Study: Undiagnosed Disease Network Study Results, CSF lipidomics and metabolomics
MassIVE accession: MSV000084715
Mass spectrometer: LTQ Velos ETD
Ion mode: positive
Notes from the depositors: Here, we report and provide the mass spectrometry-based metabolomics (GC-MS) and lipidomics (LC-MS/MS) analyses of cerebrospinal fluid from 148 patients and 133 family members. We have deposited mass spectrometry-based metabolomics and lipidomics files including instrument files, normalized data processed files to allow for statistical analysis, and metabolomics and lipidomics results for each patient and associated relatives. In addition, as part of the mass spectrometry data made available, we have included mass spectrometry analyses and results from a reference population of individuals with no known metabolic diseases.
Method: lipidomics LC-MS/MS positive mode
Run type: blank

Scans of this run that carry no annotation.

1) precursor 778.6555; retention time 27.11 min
(237.042 100); (221.048 70); (239.058 42); (123.079 30); (257.013 27); (514.439 24); (253.038 24); (147.184 24); (301.143 24); (602.278 22); (216.916 22); (145.038 22); (435.358 22); (218.186 21); (429.386 21); (456.209 21); (294.826 21); (593.097 20)

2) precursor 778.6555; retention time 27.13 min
(743.571 100); (761.581 26); (760.662 12); (742.529 8); (731.606 6); (762.843 3)

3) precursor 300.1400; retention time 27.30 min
(283.298 100); (242.055 62); (235.134 45); (271.972 40); (168.109 38); (114.126 27); (240.275 27); (91.069 26); (141.078 24); (267.284 22); (211.183 20); (100.094 18); (209.083 16); (149.173 15); (178.040 15); (139.072 14); (64.072 13); (111.031 13)

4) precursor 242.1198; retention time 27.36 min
(224.078 100); (182.142 49); (183.155 28); (225.106 24); (98.110 15); (200.114 14); (207.074 13); (181.107 13); (74.055 13); (169.162 12); (214.178 12); (196.200 9); (88.108 6); (153.092 6); (168.111 6); (185.148 6); (113.048 5); (170.116 5)

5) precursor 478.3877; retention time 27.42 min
(460.309 100); (461.273 49); (419.233 22); (418.322 22); (347.308 18); (391.359 17); (297.278 16); (405.306 15); (349.224 15); (420.290 14); (403.413 12); (343.193 12); (443.224 10); (365.277 10); (393.258 9); (421.308 8); (404.276 7); (423.136 7)

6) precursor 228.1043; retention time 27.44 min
(210.243 100); (211.133 70); (170.068 63); (168.080 35); (169.038 35); (182.212 32); (193.195 18); (187.028 18); (188.018 11); (111.087 11); (114.124 10); (175.123 9); (95.080 9); (136.097 8); (129.121 8); (181.186 7); (137.988 6); (223.245 6)

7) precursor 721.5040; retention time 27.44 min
(595.337 100); (469.196 65); (197.078 58); (549.309 48); (343.059 45); (372.165 41); (195.100 40); (385.188 38); (605.374 36); (661.438 35); (211.097 35); (123.041 34); (365.183 28); (359.321 28); (191.104 28); (633.722 27); (567.973 26); (662.137 26)

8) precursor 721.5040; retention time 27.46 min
(703.562 100); (595.265 84); (661.427 68); (704.555 40); (702.680 38); (663.433 25); (591.396 24); (685.260 19); (469.149 18); (686.955 17); (647.498 16); (573.321 12); (636.228 12); (605.400 12); (499.282 12); (547.535 12); (371.189 12); (675.621 11)

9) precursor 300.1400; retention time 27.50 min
(283.150 100); (211.951 43); (282.210 35); (213.074 34); (239.882 29); (244.140 27); (218.154 27); (171.044 23); (241.856 17); (254.761 17); (138.955 14); (156.995 13); (180.980 12); (184.027 11); (153.102 11); (101.094 11); (194.218 10); (123.140 9)

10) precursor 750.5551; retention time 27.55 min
(732.636 100); (733.602 18); (690.483 15); (663.502 14); (714.519 10); (715.684 8); (665.377 7); (479.504 4); (618.404 4); (691.428 4); (692.494 4); (662.676 4); (620.314 4); (607.421 4); (394.223 3); (634.461 3); (546.451 3); (195.087 3)

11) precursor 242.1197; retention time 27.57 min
(224.163 100); (182.009 95); (225.180 64); (169.032 39); (196.149 30); (199.794 28); (213.174 19); (206.186 17); (125.915 17); (183.013 15); (153.974 15); (184.112 14); (196.972 14); (146.057 10); (142.099 9); (163.954 8); (109.023 7); (223.114 7)

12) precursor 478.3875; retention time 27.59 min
(460.383 100); (461.244 53); (419.264 39); (343.163 26); (418.360 23); (405.236 23); (349.259 16); (391.258 15); (420.337 14); (443.311 11); (347.200 11); (241.246 11); (404.397 11); (415.242 10); (436.147 9); (442.248 9); (122.961 9); (438.232 8)
